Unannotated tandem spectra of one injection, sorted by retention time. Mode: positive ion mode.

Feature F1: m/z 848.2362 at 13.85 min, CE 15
peak_list = [(110.0705, 1000), (129.1007, 882), (130.0518, 524), (646.3143, 398), (725.0363, 461), (752.9104, 412), (787.5038, 427), (794.6376, 497), (807.8226, 449), (820.3824, 472), (821.6666, 531), (827.2391, 538), (844.3444, 424), (844.5748, 516)]

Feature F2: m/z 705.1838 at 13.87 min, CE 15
peak_list = [(108.0796, 9), (129.1050, 13), (142.8527, 8), (183.0913, 9), (204.8854, 12), (214.0929, 9), (259.0053, 9), (553.5892, 13), (645.1616, 9), (649.7110, 8), (652.0505, 10), (697.9596, 14), (701.3060, 9), (705.1843, 1000)]

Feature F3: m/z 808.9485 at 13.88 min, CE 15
peak_list = [(110.0723, 964), (129.1030, 712), (231.1267, 262), (364.0060, 255), (665.3308, 266), (732.9644, 255), (750.7504, 298), (751.4789, 471), (756.1351, 461), (777.2490, 1000), (782.3845, 260), (792.2277, 342), (803.5187, 358), (805.2442, 426)]

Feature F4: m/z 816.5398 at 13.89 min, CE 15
peak_list = [(110.0720, 689), (115.0870, 746), (129.1031, 1000), (136.0758, 705), (303.8865, 741), (720.9938, 622), (748.4124, 561), (769.4150, 741), (772.8578, 643), (775.7875, 664), (793.9572, 936), (807.0701, 582), (814.4598, 618), (814.8284, 700)]

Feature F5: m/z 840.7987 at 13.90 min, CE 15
peak_list = [(110.0717, 1000), (129.1030, 521), (130.0516, 333), (696.9802, 271), (777.7889, 299), (787.6552, 383), (787.6697, 340), (787.7925, 501), (810.6619, 295), (812.9749, 349), (823.3010, 305), (832.1241, 322), (834.6591, 465), (837.7103, 331)]

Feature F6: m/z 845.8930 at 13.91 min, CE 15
peak_list = [(110.0732, 535), (120.0801, 611), (129.1029, 1000), (708.9536, 535), (716.9634, 471), (765.3535, 425), (803.4096, 471), (818.9647, 485), (821.6777, 501), (829.4629, 558), (831.0244, 488), (834.4274, 441), (838.6051, 445), (843.0286, 577)]

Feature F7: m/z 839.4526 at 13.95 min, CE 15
peak_list = [(110.0726, 703), (129.1029, 1000), (147.0770, 211), (231.0415, 207), (756.3989, 268), (781.0104, 205), (793.4830, 240), (801.5637, 260), (823.3513, 283), (825.4006, 208), (828.9457, 225), (829.1783, 288), (835.9400, 278), (839.4627, 204)]

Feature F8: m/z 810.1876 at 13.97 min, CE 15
peak_list = [(110.0716, 1000), (129.1025, 431), (646.3179, 304), (680.6842, 275), (688.5949, 393), (690.4467, 390), (734.4813, 296), (765.5165, 319), (776.1246, 274), (781.2365, 312), (800.4171, 474), (801.4136, 285), (804.1603, 372), (806.7324, 364)]

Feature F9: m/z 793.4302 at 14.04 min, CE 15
peak_list = [(101.0720, 267), (102.0559, 257), (110.0720, 1000), (129.1033, 943), (130.0485, 507), (159.0945, 279), (186.0882, 302), (235.1196, 245), (288.1111, 239), (732.4800, 304), (743.9225, 284), (748.9532, 273), (761.5753, 362), (786.3808, 496)]

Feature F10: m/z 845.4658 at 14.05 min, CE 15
peak_list = [(110.0718, 832), (129.1030, 1000), (649.7836, 408), (654.1235, 523), (764.6592, 371), (767.6003, 408), (770.6499, 427), (783.7269, 404), (822.6686, 386), (824.4044, 434), (831.6005, 497), (837.3455, 590), (839.9531, 375), (843.6866, 709)]

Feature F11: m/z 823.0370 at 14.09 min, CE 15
peak_list = [(110.0694, 435), (129.1031, 1000), (183.1112, 555), (706.5637, 453), (740.1005, 551), (768.2302, 384), (773.6786, 428), (777.6171, 469), (799.0143, 666), (801.0140, 404), (805.8865, 433), (810.8483, 498), (816.4201, 441), (821.1147, 510)]

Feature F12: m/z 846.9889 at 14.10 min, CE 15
peak_list = [(110.0718, 971), (129.1020, 1000), (201.1226, 692), (548.5385, 490), (618.5225, 514), (752.7130, 603), (803.1835, 696), (805.2263, 514), (816.1634, 639), (816.7680, 627), (830.4269, 530), (840.2531, 975), (844.4151, 583), (844.8502, 623)]

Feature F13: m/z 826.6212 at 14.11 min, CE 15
peak_list = [(120.0808, 849), (700.7811, 717), (747.9337, 535), (749.6862, 591), (749.9733, 561), (783.0959, 631), (787.3871, 631), (791.3635, 601), (792.2764, 955), (808.8902, 545), (817.3106, 985), (817.4142, 788), (818.2431, 732), (824.9891, 1000)]

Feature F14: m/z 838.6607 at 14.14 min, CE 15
peak_list = [(110.0719, 1000), (129.1009, 592), (138.1511, 837), (141.8880, 391), (676.3515, 365), (746.8878, 429), (815.2100, 478), (815.3882, 667), (821.6096, 615), (822.1876, 429), (828.9869, 738), (829.0569, 498), (834.1874, 467), (836.9965, 388)]

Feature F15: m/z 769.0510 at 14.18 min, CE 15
peak_list = [(110.0710, 970), (120.0788, 539), (129.1012, 1000), (136.0752, 596), (554.2520, 552), (596.3466, 630), (616.8203, 546), (738.7711, 563), (740.1647, 718), (742.5699, 569), (746.3460, 563), (753.4933, 723), (760.8506, 569), (766.5377, 635)]

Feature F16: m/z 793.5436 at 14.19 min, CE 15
peak_list = [(110.0714, 740), (127.0855, 376), (129.1035, 1000), (130.0504, 609), (221.1015, 363), (309.1895, 355), (728.3904, 398), (729.7557, 410), (733.3649, 481), (739.3615, 367), (754.7524, 373), (764.9628, 392), (776.1803, 343), (782.4709, 450)]

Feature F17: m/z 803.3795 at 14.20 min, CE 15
peak_list = [(129.1030, 783), (382.1856, 604), (532.7905, 638), (633.9985, 1000), (636.9808, 783), (683.1459, 594), (712.0230, 616), (717.3321, 841), (723.3589, 804), (743.5654, 804), (763.1300, 898), (791.3784, 659), (797.7027, 747), (798.7493, 602)]

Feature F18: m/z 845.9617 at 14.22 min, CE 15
peak_list = [(110.0463, 600), (343.3516, 641), (780.9684, 611), (782.1527, 769), (805.9523, 531), (821.7748, 580), (826.3466, 872), (831.0352, 637), (838.0826, 546), (840.6641, 1000), (841.5327, 665), (843.8035, 505), (844.3584, 678), (845.9530, 493)]

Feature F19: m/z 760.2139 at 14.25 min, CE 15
peak_list = [(129.1014, 228), (147.0640, 155), (207.0336, 146), (221.0843, 239), (281.0521, 1000), (282.0478, 748), (283.0467, 317), (283.0554, 118), (341.0208, 145), (343.0148, 199), (678.3120, 140), (722.3566, 116), (722.7822, 118), (725.3185, 143)]

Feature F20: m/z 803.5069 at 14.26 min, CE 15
peak_list = [(110.0721, 973), (129.1030, 1000), (686.3655, 705), (706.6854, 758), (724.3923, 879), (750.4233, 711), (751.4183, 644), (758.9922, 765), (768.8363, 651), (778.7642, 658), (783.3888, 645), (788.3935, 638), (794.6283, 899), (800.6780, 785)]

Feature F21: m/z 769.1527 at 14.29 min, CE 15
peak_list = [(110.0707, 1000), (120.0820, 956), (129.1010, 886), (129.1048, 547), (325.8642, 719), (592.7532, 581), (657.9401, 571), (700.1501, 683), (708.9261, 554), (713.7314, 710), (750.9197, 594), (758.1443, 589), (758.7056, 558), (765.1316, 733)]

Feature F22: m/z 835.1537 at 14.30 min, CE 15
peak_list = [(110.0720, 606), (129.1029, 1000), (130.0506, 340), (221.0844, 524), (267.0010, 446), (281.0491, 728), (283.0482, 503), (355.0659, 541), (357.0677, 450), (632.5027, 379), (816.8256, 604), (825.6490, 425), (832.3344, 697), (833.2626, 476)]

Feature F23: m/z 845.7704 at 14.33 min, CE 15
peak_list = [(129.1056, 563), (683.9038, 400), (747.0119, 421), (793.0889, 639), (797.4268, 391), (803.2955, 406), (805.6710, 1000), (805.8683, 982), (805.9000, 461), (816.6343, 433), (817.1620, 430), (839.7490, 809), (841.9166, 394), (842.3553, 430)]

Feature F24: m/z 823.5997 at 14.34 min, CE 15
peak_list = [(110.0707, 694), (129.1067, 634), (585.3617, 694), (696.9703, 667), (714.5102, 605), (742.9516, 761), (758.2258, 656), (761.3102, 1000), (779.6890, 578), (780.6170, 683), (791.3987, 572), (806.0154, 694), (813.5486, 633), (820.7153, 728)]

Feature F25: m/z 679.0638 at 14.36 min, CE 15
peak_list = [(129.1041, 1000), (132.1000, 424), (141.0955, 524), (177.0012, 463), (181.1982, 485), (187.2345, 512), (241.8132, 430), (523.5976, 476), (623.2001, 442), (635.5261, 814), (655.7452, 531), (655.9390, 767), (662.4878, 533), (665.7704, 939)]

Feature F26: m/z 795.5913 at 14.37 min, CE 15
peak_list = [(110.0720, 439), (129.1014, 860), (141.1808, 484), (159.0912, 379), (591.5502, 351), (697.3804, 414), (760.1120, 474), (762.3658, 386), (763.7208, 354), (765.8760, 418), (772.7623, 502), (772.8049, 551), (783.7390, 1000), (787.0441, 544)]

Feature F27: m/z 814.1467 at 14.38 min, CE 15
peak_list = [(110.0705, 566), (110.0736, 350), (120.0800, 1000), (129.1006, 668), (136.0753, 348), (552.9532, 320), (680.8345, 490), (720.5776, 331), (743.9896, 309), (755.3177, 301), (773.0903, 298), (791.5669, 456), (791.8154, 367), (806.4047, 339)]

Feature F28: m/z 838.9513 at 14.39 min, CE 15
peak_list = [(110.0725, 1000), (115.0855, 559), (129.1005, 542), (675.4415, 608), (676.6956, 493), (680.3608, 674), (692.8516, 489), (788.3876, 497), (798.7927, 587), (830.9706, 748), (831.9223, 485), (832.9691, 496), (835.5425, 657), (836.7144, 744)]

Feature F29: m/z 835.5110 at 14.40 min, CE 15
peak_list = [(110.0713, 1000), (129.0672, 587), (129.1064, 684), (733.3627, 464), (735.3690, 555), (756.4406, 435), (793.1333, 685), (803.5730, 700), (813.9057, 584), (816.3997, 718), (824.8394, 519), (828.3870, 616), (828.5036, 507), (832.0944, 790)]

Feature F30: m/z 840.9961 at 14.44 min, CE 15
peak_list = [(110.0730, 1000), (120.0826, 645), (211.9248, 646), (307.1810, 521), (684.5461, 529), (708.3566, 553), (733.3849, 539), (748.5499, 689), (773.3761, 587), (786.4867, 651), (806.0916, 738), (829.8894, 529), (835.8130, 631), (835.8359, 767)]

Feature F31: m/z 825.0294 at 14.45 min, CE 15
peak_list = [(110.0699, 627), (120.0833, 749), (129.1009, 769), (538.0247, 693), (624.3408, 520), (664.5859, 680), (754.7812, 618), (757.3584, 569), (758.5084, 640), (797.5991, 551), (797.7056, 742), (816.4250, 1000), (821.6644, 609), (825.0231, 755)]

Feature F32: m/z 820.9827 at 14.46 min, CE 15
peak_list = [(115.0882, 360), (127.0874, 392), (129.1021, 786), (155.0793, 453), (185.0912, 1000), (567.5770, 389), (652.3295, 360), (667.7871, 404), (737.3719, 439), (781.4120, 386), (802.8123, 404), (809.2960, 383), (809.7140, 339), (817.7687, 395)]

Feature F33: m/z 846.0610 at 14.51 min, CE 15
peak_list = [(110.0717, 750), (120.0819, 768), (176.9752, 999), (193.1391, 743), (206.2114, 996), (423.8674, 685), (766.7189, 719), (770.4869, 769), (802.9293, 685), (803.5721, 917), (828.5768, 1000), (829.7811, 771), (839.5536, 836), (844.3696, 757)]

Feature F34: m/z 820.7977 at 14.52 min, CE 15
peak_list = [(120.0812, 1000), (127.0880, 452), (129.1024, 665), (136.0762, 716), (251.8542, 440), (618.9946, 524), (648.7002, 615), (748.1938, 467), (753.8807, 433), (760.3822, 566), (765.6225, 456), (774.3494, 433), (806.3840, 696), (815.7702, 440)]

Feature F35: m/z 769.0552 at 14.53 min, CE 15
peak_list = [(110.0719, 812), (129.1051, 754), (136.0755, 814), (141.1019, 812), (620.7463, 813), (654.6238, 762), (682.5126, 907), (687.7056, 663), (716.1805, 1000), (716.6143, 803), (739.2784, 984), (742.7447, 777), (748.4847, 767), (759.7136, 772)]

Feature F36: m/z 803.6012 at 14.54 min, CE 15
peak_list = [(110.0711, 645), (129.1022, 1000), (466.4280, 461), (670.0034, 429), (729.2289, 461), (732.8714, 441), (739.5360, 425), (764.9488, 696), (772.3953, 493), (776.3941, 425), (776.6669, 717), (792.8906, 574), (801.9935, 745), (803.5994, 604)]

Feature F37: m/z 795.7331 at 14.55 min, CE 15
peak_list = [(110.0723, 784), (129.1048, 567), (136.0755, 531), (226.1214, 500), (269.2328, 522), (700.0594, 571), (701.6843, 598), (715.8934, 553), (726.7168, 558), (730.5186, 518), (753.7975, 496), (783.9761, 500), (788.4187, 1000), (795.7365, 941)]

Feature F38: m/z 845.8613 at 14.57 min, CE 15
peak_list = [(110.0699, 692), (129.1013, 625), (294.2734, 535), (295.8294, 703), (782.5019, 652), (802.9331, 1000), (803.5663, 634), (820.5439, 543), (829.2552, 831), (836.1771, 562), (836.6732, 578), (839.0624, 519), (841.6897, 532), (845.8596, 884)]

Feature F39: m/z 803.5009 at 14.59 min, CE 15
peak_list = [(110.0733, 580), (129.1034, 1000), (130.0513, 446), (648.3640, 660), (663.0971, 399), (695.2505, 461), (745.0105, 399), (752.4122, 395), (763.4122, 488), (775.1093, 399), (785.1820, 588), (789.4796, 504), (796.7499, 507), (801.7157, 399)]

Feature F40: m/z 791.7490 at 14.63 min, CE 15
peak_list = [(101.1179, 418), (110.0722, 412), (129.1030, 1000), (147.1189, 363), (147.1523, 460), (217.9391, 695), (225.9528, 365), (256.9984, 356), (285.1042, 441), (455.0297, 395), (659.8222, 455), (747.2714, 419), (781.6829, 622), (788.9001, 412)]

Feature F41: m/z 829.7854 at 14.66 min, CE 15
peak_list = [(101.0713, 201), (120.0804, 225), (129.1033, 339), (207.0323, 287), (221.0828, 708), (266.9983, 442), (281.0508, 651), (341.0186, 260), (355.0700, 1000), (415.0340, 191), (429.0862, 307), (774.1001, 197), (774.9516, 201), (786.5485, 226)]

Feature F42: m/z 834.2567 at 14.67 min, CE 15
peak_list = [(120.0820, 368), (129.1017, 354), (147.0671, 278), (207.0326, 285), (221.0847, 851), (267.9997, 432), (281.0535, 686), (282.0540, 475), (355.0676, 1000), (356.0634, 338), (357.0636, 288), (797.3616, 260), (815.0462, 299), (823.1141, 272)]

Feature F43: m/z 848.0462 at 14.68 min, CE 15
peak_list = [(110.0721, 748), (129.1030, 798), (678.9201, 716), (767.8226, 943), (795.8314, 608), (813.1192, 634), (825.4113, 732), (829.6964, 768), (841.1365, 675), (844.1710, 619), (844.7054, 691), (845.5502, 1000), (845.7683, 784), (845.9600, 572)]

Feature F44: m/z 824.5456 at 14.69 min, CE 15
peak_list = [(120.0816, 1000), (129.1035, 855), (215.1408, 353), (662.3038, 419), (683.0796, 410), (688.0964, 507), (746.9431, 364), (770.8557, 595), (782.5601, 369), (787.8282, 449), (796.2686, 342), (808.0604, 350), (811.0012, 399), (822.7653, 529)]

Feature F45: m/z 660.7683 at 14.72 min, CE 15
peak_list = [(129.1009, 1000), (129.1050, 759), (226.1198, 415), (327.0778, 363), (495.2599, 725), (495.2743, 534), (607.3860, 379), (621.6797, 339), (632.1189, 323), (635.1167, 333), (635.3364, 486), (638.5221, 323), (658.6187, 363), (658.8392, 332)]

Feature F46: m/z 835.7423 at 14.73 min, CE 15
peak_list = [(120.0821, 469), (129.1028, 1000), (324.7251, 585), (353.4067, 507), (356.0724, 532), (692.2880, 759), (742.7215, 458), (754.4033, 692), (767.8435, 426), (772.1675, 472), (773.8082, 571), (819.8018, 447), (820.3081, 493), (830.1724, 667)]

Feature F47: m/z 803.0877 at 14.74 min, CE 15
peak_list = [(110.0703, 564), (120.0821, 877), (129.1011, 1000), (627.3799, 749), (674.3625, 568), (706.0474, 494), (706.8490, 617), (726.6862, 489), (735.5184, 749), (737.2206, 568), (764.4619, 582), (768.6370, 903), (793.0751, 604), (799.3427, 837)]

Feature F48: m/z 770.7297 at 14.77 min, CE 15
peak_list = [(120.0815, 318), (129.1030, 1000), (207.7756, 193), (226.1203, 342), (237.9905, 207), (240.1306, 232), (257.8851, 278), (274.8547, 225), (355.1677, 331), (384.0481, 192), (658.8405, 195), (759.0336, 204), (760.6235, 197), (770.7295, 694)]

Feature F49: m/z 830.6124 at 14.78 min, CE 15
peak_list = [(110.0716, 362), (120.0807, 773), (129.1026, 348), (207.0327, 311), (221.0853, 745), (281.0493, 1000), (341.0144, 384), (355.0672, 913), (356.0704, 364), (790.5427, 206), (805.8068, 212), (817.4127, 211), (819.6884, 247), (820.4116, 281)]

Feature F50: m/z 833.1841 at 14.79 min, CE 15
peak_list = [(147.0668, 319), (207.0345, 261), (221.0844, 677), (267.8452, 209), (281.0460, 308), (281.0546, 245), (282.0539, 249), (355.0701, 1000), (356.0707, 346), (800.9191, 425), (802.1279, 231), (818.2856, 350), (827.8322, 240), (831.2313, 225)]

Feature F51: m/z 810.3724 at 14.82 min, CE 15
peak_list = [(120.0816, 944), (129.1025, 695), (197.1236, 495), (567.2770, 463), (721.0203, 431), (730.5361, 555), (754.2656, 702), (755.1458, 468), (761.4060, 592), (773.3854, 679), (797.5473, 601), (801.7964, 442), (805.8004, 523), (807.3708, 1000)]

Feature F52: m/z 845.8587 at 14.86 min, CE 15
peak_list = [(129.1029, 794), (255.9050, 598), (335.2546, 510), (768.7217, 533), (779.4479, 468), (782.2147, 631), (782.5873, 493), (803.1792, 1000), (818.4034, 521), (819.7480, 587), (822.8635, 795), (829.5670, 865), (845.8533, 606), (845.8669, 901)]

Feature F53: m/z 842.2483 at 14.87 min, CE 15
peak_list = [(110.0720, 1000), (129.1047, 839), (728.8712, 502), (756.6263, 553), (789.1595, 588), (795.0391, 578), (796.4287, 494), (798.0328, 934), (798.4449, 825), (798.6282, 500), (798.8281, 546), (816.0198, 592), (830.5883, 553), (831.8339, 758)]

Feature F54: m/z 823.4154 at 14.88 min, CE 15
peak_list = [(120.0820, 895), (129.1037, 926), (236.1902, 876), (526.0272, 590), (691.8688, 611), (754.6950, 590), (796.1446, 638), (804.0534, 714), (810.6032, 676), (811.2529, 733), (817.4149, 833), (821.6989, 833), (821.8218, 600), (823.4218, 1000)]

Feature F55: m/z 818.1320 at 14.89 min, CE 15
peak_list = [(120.0808, 882), (129.1033, 514), (711.6160, 592), (736.7637, 435), (744.9424, 486), (790.2791, 428), (790.6891, 1000), (811.4924, 663), (813.9108, 425), (814.3945, 482), (814.6019, 860), (815.1047, 719), (816.1024, 463), (816.4973, 561)]

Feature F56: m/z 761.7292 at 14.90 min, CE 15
peak_list = [(110.0723, 1000), (129.1029, 746), (136.0766, 435), (268.9922, 356), (281.0519, 740), (283.0465, 463), (620.9987, 359), (680.8996, 379), (719.9252, 373), (723.3481, 415), (737.0542, 484), (744.5486, 441), (745.3918, 520), (761.7399, 826)]

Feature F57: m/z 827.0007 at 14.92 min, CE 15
peak_list = [(111.8483, 572), (120.0814, 617), (147.8587, 473), (201.0407, 825), (238.1493, 683), (247.2197, 1000), (249.1318, 941), (759.8918, 600), (769.8948, 719), (789.3008, 598), (802.8950, 484), (802.9367, 525), (811.8430, 897), (812.3480, 652)]

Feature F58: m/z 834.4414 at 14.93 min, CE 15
peak_list = [(120.0819, 593), (147.0690, 535), (221.0854, 785), (222.0829, 536), (281.0522, 1000), (282.0544, 586), (283.0461, 351), (356.0683, 467), (357.0667, 889), (738.6217, 469), (759.5389, 429), (792.5530, 449), (807.6442, 635), (829.7651, 352)]

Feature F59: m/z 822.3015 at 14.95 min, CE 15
peak_list = [(110.0709, 668), (115.0862, 420), (120.0828, 1000), (713.3793, 417), (749.0358, 443), (800.2985, 463), (800.5499, 594), (803.7916, 420), (803.8908, 824), (806.5079, 476), (808.0725, 562), (809.3279, 854), (816.3195, 657), (816.8585, 456)]

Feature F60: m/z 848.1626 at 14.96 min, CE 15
peak_list = [(120.0799, 907), (129.1032, 654), (733.1315, 544), (779.5884, 577), (782.1961, 818), (800.9253, 809), (803.4338, 544), (804.0262, 813), (814.9419, 1000), (824.1747, 523), (839.9561, 842), (845.1561, 485), (845.5311, 627), (846.3702, 759)]

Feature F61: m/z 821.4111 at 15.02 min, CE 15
peak_list = [(110.0714, 687), (129.1030, 946), (155.0863, 509), (226.1204, 590), (323.7982, 750), (725.3856, 906), (760.5630, 750), (761.8149, 579), (802.8180, 735), (808.1047, 563), (818.4252, 520), (818.6865, 616), (821.4014, 493), (821.4186, 1000)]

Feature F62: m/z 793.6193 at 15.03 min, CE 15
peak_list = [(129.1044, 1000), (272.0646, 500), (592.1924, 293), (630.7132, 271), (708.3325, 275), (735.3318, 363), (746.3806, 319), (758.5308, 269), (760.7134, 277), (763.2960, 452), (769.6241, 300), (785.4842, 330), (785.8922, 335), (791.7317, 415)]

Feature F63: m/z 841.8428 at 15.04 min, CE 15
peak_list = [(120.0822, 736), (129.1028, 931), (482.2765, 590), (517.4052, 746), (736.5975, 523), (764.6753, 591), (772.5142, 518), (790.6230, 595), (794.5182, 682), (798.8309, 1000), (802.1451, 655), (822.1035, 527), (831.1468, 600), (841.8394, 918)]

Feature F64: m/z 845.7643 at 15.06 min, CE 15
peak_list = [(104.0523, 663), (110.0708, 574), (126.0724, 526), (129.1024, 1000), (135.9892, 637), (139.8739, 673), (176.2258, 544), (413.3336, 626), (801.7873, 553), (830.1252, 521), (830.3519, 584), (835.4631, 526), (837.1078, 496), (842.0006, 679)]

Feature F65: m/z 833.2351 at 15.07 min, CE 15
peak_list = [(147.0663, 240), (207.0319, 277), (221.0846, 691), (266.9992, 454), (281.0506, 974), (282.0536, 171), (283.0479, 171), (341.0187, 271), (342.0114, 147), (355.0696, 1000), (356.0669, 375), (357.0658, 207), (400.9820, 152), (415.0405, 149)]

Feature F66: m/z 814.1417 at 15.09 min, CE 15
peak_list = [(120.0791, 351), (129.1022, 1000), (136.0750, 261), (184.0764, 226), (644.3564, 237), (644.8461, 207), (716.6023, 245), (765.0860, 209), (767.1654, 266), (772.9524, 212), (775.1579, 284), (785.1933, 301), (802.1348, 280), (811.4371, 212)]

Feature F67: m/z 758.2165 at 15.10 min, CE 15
peak_list = [(147.0661, 272), (207.0324, 222), (221.0841, 297), (266.9989, 120), (281.0510, 1000), (282.0514, 232), (283.0479, 127), (326.9650, 166), (341.0155, 410), (342.0161, 165), (355.0696, 147), (415.0363, 124), (416.0375, 106), (429.0850, 107)]

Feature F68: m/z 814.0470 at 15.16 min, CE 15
peak_list = [(120.0822, 1000), (129.1012, 511), (129.1046, 481), (644.3514, 613), (657.5632, 447), (686.1680, 473), (686.3785, 894), (701.8804, 616), (725.9818, 795), (761.9744, 766), (764.6464, 777), (764.7902, 524), (779.6727, 524), (789.2634, 520)]

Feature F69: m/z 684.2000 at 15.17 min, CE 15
peak_list = [(147.0658, 283), (207.0314, 311), (221.0850, 489), (266.9996, 322), (281.0519, 339), (324.9853, 247), (341.0177, 1000), (342.0179, 328), (343.0160, 177), (355.0689, 434), (356.0722, 118), (400.9831, 157), (429.0884, 368), (430.0925, 106)]

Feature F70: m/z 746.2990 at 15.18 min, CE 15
peak_list = [(120.0812, 593), (129.1035, 1000), (139.0880, 218), (169.1319, 222), (226.1177, 236), (601.3232, 234), (644.3484, 239), (644.3593, 218), (673.8590, 241), (686.1798, 296), (686.5781, 296), (686.9641, 261), (720.1812, 289), (729.4076, 232)]

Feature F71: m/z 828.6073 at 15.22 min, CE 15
peak_list = [(120.0805, 160), (129.1026, 179), (147.0670, 166), (207.0316, 151), (221.0837, 276), (266.9984, 173), (281.0503, 527), (341.0166, 420), (355.0688, 1000), (644.3472, 198), (729.0070, 142), (746.1998, 122), (792.9280, 125), (819.8751, 136)]

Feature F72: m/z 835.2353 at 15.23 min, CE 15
peak_list = [(147.0655, 487), (221.0847, 831), (222.0903, 311), (266.9974, 612), (268.0005, 293), (281.0460, 412), (281.0526, 685), (282.0501, 435), (283.0452, 341), (355.0664, 711), (355.0766, 318), (356.0691, 1000), (357.0674, 957), (358.0673, 315)]

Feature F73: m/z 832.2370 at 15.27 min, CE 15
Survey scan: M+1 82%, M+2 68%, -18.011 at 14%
peak_list = [(147.0658, 279), (207.0324, 190), (221.0845, 565), (222.0851, 123), (266.9987, 321), (281.0500, 880), (282.0509, 199), (326.9660, 111), (341.0167, 287), (355.0693, 1000), (356.0692, 345), (357.0671, 161), (415.0369, 116), (832.2401, 130)]

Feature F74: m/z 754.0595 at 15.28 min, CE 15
peak_list = [(110.0725, 377), (281.0504, 1000), (391.1469, 365), (655.7883, 343), (694.7823, 501), (701.5474, 356), (711.3145, 407), (722.0438, 377), (722.2941, 433), (724.7853, 390), (733.1652, 365), (734.9960, 399), (736.5633, 347), (754.0573, 545)]

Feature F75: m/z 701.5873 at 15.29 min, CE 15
peak_list = [(120.0824, 1000), (129.1033, 839), (136.0771, 745), (199.1070, 793), (226.1164, 830), (226.1539, 821), (523.7792, 717), (575.0778, 736), (595.8362, 736), (630.5984, 754), (678.7668, 953), (686.1656, 717), (686.5646, 745), (699.3902, 849)]

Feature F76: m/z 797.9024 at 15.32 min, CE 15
peak_list = [(129.1038, 830), (136.0735, 832), (136.0779, 645), (484.7216, 698), (595.8112, 566), (709.0904, 651), (717.6002, 509), (718.8121, 575), (772.6434, 830), (779.4120, 538), (791.2036, 1000), (794.1306, 613), (795.7554, 651), (796.3725, 519)]

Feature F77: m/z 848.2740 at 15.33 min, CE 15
peak_list = [(126.0543, 479), (136.0783, 588), (355.0695, 469), (382.8154, 403), (590.3070, 462), (618.6609, 504), (656.5441, 563), (689.5828, 849), (708.8723, 1000), (717.8534, 546), (727.2786, 496), (781.6760, 513), (804.3705, 613), (840.1879, 454)]

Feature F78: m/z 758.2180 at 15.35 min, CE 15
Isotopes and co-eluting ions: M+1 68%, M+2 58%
peak_list = [(147.0656, 220), (207.0318, 205), (221.0842, 299), (266.9988, 116), (281.0504, 1000), (282.0511, 241), (283.0471, 117), (326.9647, 184), (341.0166, 423), (342.0171, 166), (355.0688, 165), (415.0341, 176), (429.0875, 153), (758.2179, 99)]

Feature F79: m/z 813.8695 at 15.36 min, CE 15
peak_list = [(543.4120, 677), (570.5894, 622), (574.8147, 652), (602.8343, 810), (644.3431, 780), (644.8506, 561), (663.7766, 1000), (720.5917, 628), (764.9339, 945), (772.7807, 573), (775.0942, 567), (789.2260, 738), (806.4131, 585), (812.1907, 744)]

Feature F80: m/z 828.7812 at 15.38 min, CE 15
peak_list = [(147.0661, 139), (207.0294, 73), (207.0355, 68), (221.0848, 470), (266.9987, 286), (281.0505, 729), (324.9869, 28), (326.9644, 130), (341.0168, 275), (355.0689, 1000), (400.9810, 129), (415.0343, 137), (429.0896, 91), (503.1035, 68)]

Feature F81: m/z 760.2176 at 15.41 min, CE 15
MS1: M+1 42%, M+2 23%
peak_list = [(147.0657, 296), (221.0849, 273), (222.0868, 118), (281.0499, 1000), (282.0514, 495), (283.0490, 344), (326.9636, 135), (327.9662, 116), (341.0163, 420), (342.0176, 229), (343.0138, 294), (430.0869, 113), (505.1041, 124), (760.2167, 158)]

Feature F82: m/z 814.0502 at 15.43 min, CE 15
peak_list = [(184.0732, 408), (201.1233, 462), (355.0699, 482), (707.2961, 474), (717.1875, 474), (720.3895, 402), (732.7515, 456), (750.2156, 402), (755.7186, 546), (767.4255, 582), (773.3822, 570), (780.9079, 396), (792.9155, 408), (802.6330, 1000)]

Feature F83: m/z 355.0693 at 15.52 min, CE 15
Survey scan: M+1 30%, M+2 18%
peak_list = [(160.0012, 439), (178.9639, 184), (182.0938, 119), (250.9593, 140), (250.9675, 766), (251.9668, 224), (266.9975, 1000), (267.0052, 164), (267.9965, 203), (268.9747, 120), (285.0093, 135), (324.9897, 181), (339.1874, 143), (341.0173, 130)]

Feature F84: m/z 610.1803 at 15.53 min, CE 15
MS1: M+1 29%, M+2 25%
peak_list = [(147.0657, 254), (154.8542, 165), (221.0839, 483), (221.0894, 195), (222.0833, 156), (266.9984, 860), (267.9987, 305), (268.9942, 177), (281.0485, 504), (355.0683, 1000), (355.0773, 329), (356.0699, 521), (357.0656, 423), (400.9858, 251)]

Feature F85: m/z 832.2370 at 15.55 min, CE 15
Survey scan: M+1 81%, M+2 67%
peak_list = [(147.0659, 190), (207.0322, 159), (221.0842, 466), (222.0870, 99), (266.9991, 287), (281.0507, 682), (282.0507, 140), (326.9647, 120), (341.0169, 253), (355.0684, 1000), (356.0698, 278), (357.0671, 172), (415.0340, 93), (832.2358, 137)]

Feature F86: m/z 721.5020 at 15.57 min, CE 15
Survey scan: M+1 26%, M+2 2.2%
peak_list = [(212.8475, 88), (253.1434, 86), (355.1164, 1000), (420.2937, 84), (465.0390, 84), (542.2807, 79), (554.2822, 84), (566.7930, 76), (650.3828, 81), (692.0865, 297), (703.5195, 79), (707.6797, 74), (709.3521, 106), (721.4960, 155)]

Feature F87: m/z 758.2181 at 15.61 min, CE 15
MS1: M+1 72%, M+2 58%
peak_list = [(147.0654, 232), (207.0326, 189), (221.0830, 335), (266.9980, 124), (281.0509, 1000), (282.0526, 224), (283.0476, 134), (326.9648, 161), (341.0170, 413), (342.0174, 140), (355.0695, 187), (429.0861, 125), (503.1053, 127), (758.2200, 112)]

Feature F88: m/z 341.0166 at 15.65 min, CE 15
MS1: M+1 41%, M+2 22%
peak_list = [(240.2323, 1000), (241.2263, 57), (241.2320, 94), (241.2390, 73), (242.1498, 70), (296.2963, 91), (296.9194, 98), (296.9401, 67), (324.9876, 160), (326.9628, 245), (326.9720, 91), (326.9816, 81), (327.9631, 59), (341.0186, 61)]

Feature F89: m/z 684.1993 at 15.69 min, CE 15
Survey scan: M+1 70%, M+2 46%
peak_list = [(147.0666, 237), (207.0322, 368), (221.0847, 347), (266.9991, 330), (281.0508, 260), (324.9877, 131), (341.0169, 1000), (342.0175, 333), (343.0146, 206), (355.0701, 406), (356.0696, 137), (376.7242, 138), (429.0872, 405), (430.0874, 213)]

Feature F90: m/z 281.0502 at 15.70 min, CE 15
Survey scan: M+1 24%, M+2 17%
peak_list = [(174.0528, 173), (178.9653, 210), (190.9994, 260), (192.0015, 264), (192.9804, 227), (201.0455, 171), (202.0502, 301), (205.0180, 384), (248.9872, 910), (249.9952, 181), (250.9688, 316), (265.0185, 1000), (266.9992, 404), (281.0504, 554)]

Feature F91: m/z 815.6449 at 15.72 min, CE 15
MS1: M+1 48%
peak_list = [(119.0854, 86), (149.0448, 100), (173.1179, 94), (281.0539, 87), (311.2523, 122), (341.0262, 96), (355.0706, 96), (522.3315, 107), (547.4665, 89), (547.4792, 126), (619.7579, 103), (651.2974, 103), (812.6390, 86), (815.6494, 1000)]

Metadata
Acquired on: Waters SYNAPT G2-S
